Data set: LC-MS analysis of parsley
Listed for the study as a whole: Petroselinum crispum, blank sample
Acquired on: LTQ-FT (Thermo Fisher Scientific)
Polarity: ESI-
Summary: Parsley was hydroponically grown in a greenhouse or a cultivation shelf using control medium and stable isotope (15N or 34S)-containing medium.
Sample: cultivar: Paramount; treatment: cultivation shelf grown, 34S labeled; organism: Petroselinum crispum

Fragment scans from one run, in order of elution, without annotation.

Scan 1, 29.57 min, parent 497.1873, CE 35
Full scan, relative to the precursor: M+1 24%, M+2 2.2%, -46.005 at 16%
m/z (Th)   rel. int.
---------------------
335.153    134
350.673    288
351.347    160
352.801    181
355.205    183
367.374    144
381.262    240
419.204    198
437.308    494
451.231    1000
452.963    437
461.216    188
478.324    142
479.259    661

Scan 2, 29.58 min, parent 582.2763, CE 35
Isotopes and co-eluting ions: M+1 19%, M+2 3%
m/z (Th)   rel. int.
---------------------
218.151    1000
224.085    23
271.934    163
272.867    30
363.082    333
423.368    24
435.293    22
468.342    37
476.192    21
538.296    80
546.448    67

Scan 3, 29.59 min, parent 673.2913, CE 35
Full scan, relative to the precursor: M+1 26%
m/z (Th)   rel. int.
---------------------
309.357    919
310.221    891
365.222    283
392.375    210
440.198    430
475.236    219
511.039    166
511.946    846
517.369    194
590.091    660
630.364    891
656.494    1000
657.481    299
664.608    205

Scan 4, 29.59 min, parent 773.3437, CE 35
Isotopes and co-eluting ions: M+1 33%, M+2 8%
m/z (Th)   rel. int.
---------------------
290.271    62
343.113    89
410.061    64
431.132    65
575.049    77
609.301    208
686.277    126
687.171    106
712.219    98
720.385    249
721.505    92
730.242    245
738.260    361
756.194    1000

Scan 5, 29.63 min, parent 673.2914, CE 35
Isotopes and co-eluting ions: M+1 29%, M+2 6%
m/z (Th)   rel. int.
---------------------
218.156    316
241.980    821
309.291    1000
310.285    838
363.102    751
364.017    327
384.106    389
485.293    322
573.352    316
588.353    478
590.352    473
611.350    312
628.047    371
655.872    471

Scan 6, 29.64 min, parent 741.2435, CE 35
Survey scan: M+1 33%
m/z (Th)   rel. int.
---------------------
309.247    1000

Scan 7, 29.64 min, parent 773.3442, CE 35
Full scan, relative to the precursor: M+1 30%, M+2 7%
m/z (Th)   rel. int.
---------------------
324.066    165
377.118    131
495.564    182
513.675    361
590.709    127
609.298    451
624.564    241
645.157    261
676.236    185
686.230    435
720.259    891
730.419    750
738.295    725
756.431    1000

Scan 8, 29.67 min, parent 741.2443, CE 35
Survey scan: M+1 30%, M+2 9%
m/z (Th)   rel. int.
---------------------
309.229    1000
431.143    21

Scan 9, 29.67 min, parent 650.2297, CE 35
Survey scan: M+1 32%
m/z (Th)   rel. int.
---------------------
218.092    145
431.180    1000

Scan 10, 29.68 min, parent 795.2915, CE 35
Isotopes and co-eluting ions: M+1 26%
m/z (Th)   rel. int.
---------------------
278.951    40
362.994    37
431.221    1000
484.008    63
485.151    489
486.201    234
544.287    260
545.196    79
680.491    86
736.439    86
749.280    63
751.652    39
765.222    40
777.309    115

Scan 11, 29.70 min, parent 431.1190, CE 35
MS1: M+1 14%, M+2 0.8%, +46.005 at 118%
m/z (Th)   rel. int.
---------------------
136.970    1000
179.029    89
191.137    35
281.066    21
293.077    73
299.135    212
311.151    76
387.305    22

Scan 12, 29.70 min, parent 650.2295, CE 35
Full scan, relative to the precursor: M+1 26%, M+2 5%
m/z (Th)   rel. int.
---------------------
218.160    144
431.181    1000

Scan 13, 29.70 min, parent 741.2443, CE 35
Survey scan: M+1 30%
m/z (Th)   rel. int.
---------------------
309.154    1000

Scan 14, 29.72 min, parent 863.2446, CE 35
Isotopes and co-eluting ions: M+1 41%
m/z (Th)   rel. int.
---------------------
431.171    1000

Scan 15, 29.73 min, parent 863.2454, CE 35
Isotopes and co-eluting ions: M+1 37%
m/z (Th)   rel. int.
---------------------
431.175    1000

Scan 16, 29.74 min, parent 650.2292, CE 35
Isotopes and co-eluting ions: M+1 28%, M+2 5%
m/z (Th)   rel. int.
---------------------
218.099    154
431.171    1000

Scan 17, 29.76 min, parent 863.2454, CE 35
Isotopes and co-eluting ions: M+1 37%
m/z (Th)   rel. int.
---------------------
431.196    1000
432.244    49

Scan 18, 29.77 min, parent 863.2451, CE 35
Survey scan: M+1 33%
m/z (Th)   rel. int.
---------------------
431.254    1000

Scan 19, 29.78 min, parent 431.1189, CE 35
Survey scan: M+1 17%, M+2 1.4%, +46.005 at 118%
m/z (Th)   rel. int.
---------------------
136.935    1000
137.956    80
161.050    20
179.042    94
191.047    37
269.075    23
281.192    25
293.220    66
299.129    253
300.211    32
311.172    49
387.258    23

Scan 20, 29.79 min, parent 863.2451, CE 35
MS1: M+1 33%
m/z (Th)   rel. int.
---------------------
431.190    1000

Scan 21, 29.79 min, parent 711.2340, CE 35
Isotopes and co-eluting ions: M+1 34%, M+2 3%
m/z (Th)   rel. int.
---------------------
279.204    568
431.191    1000

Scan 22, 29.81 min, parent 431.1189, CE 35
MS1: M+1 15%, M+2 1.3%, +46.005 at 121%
m/z (Th)   rel. int.
---------------------
136.969    1000
137.988    57
179.073    95
191.078    41
268.915    23
281.134    26
293.183    66
299.084    219
300.149    26
311.092    49
387.321    23

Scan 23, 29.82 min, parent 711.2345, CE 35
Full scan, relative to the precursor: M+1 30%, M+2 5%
m/z (Th)   rel. int.
---------------------
279.143    688
431.183    1000

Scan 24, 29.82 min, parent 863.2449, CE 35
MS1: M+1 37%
m/z (Th)   rel. int.
---------------------
431.174    1000
432.293    46

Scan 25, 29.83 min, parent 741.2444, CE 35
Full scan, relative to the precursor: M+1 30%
m/z (Th)   rel. int.
---------------------
309.116    1000
310.140    746
432.281    20
520.403    23
522.996    28
613.347    36
620.349    78
696.526    26
706.442    26
722.523    26

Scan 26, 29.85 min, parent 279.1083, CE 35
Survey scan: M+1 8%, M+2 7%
m/z (Th)   rel. int.
---------------------
88.939     97
98.983     68
100.905    112
112.990    117
116.944    1000
118.947    86
130.864    47
142.977    65
158.911    39
161.048    72
171.044    31
178.929    177

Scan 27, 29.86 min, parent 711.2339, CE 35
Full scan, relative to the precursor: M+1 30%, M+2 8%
m/z (Th)   rel. int.
---------------------
279.099    840
431.173    1000

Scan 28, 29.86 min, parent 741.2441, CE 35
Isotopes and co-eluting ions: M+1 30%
m/z (Th)   rel. int.
---------------------
309.212    1000
310.274    701
523.278    73
582.278    21
668.142    27
714.686    24
724.046    81

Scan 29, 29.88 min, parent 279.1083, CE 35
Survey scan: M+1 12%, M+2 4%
m/z (Th)   rel. int.
---------------------
86.872     21
88.888     55
98.980     29
101.015    84
112.885    76
116.916    1000
118.956    81
130.983    23
143.022    78
159.067    66
161.005    41
178.949    100

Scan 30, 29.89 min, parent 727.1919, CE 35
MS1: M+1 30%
m/z (Th)   rel. int.
---------------------
303.038    39
320.981    46
387.097    66
405.098    67
623.160    126
685.237    31
709.202    1000
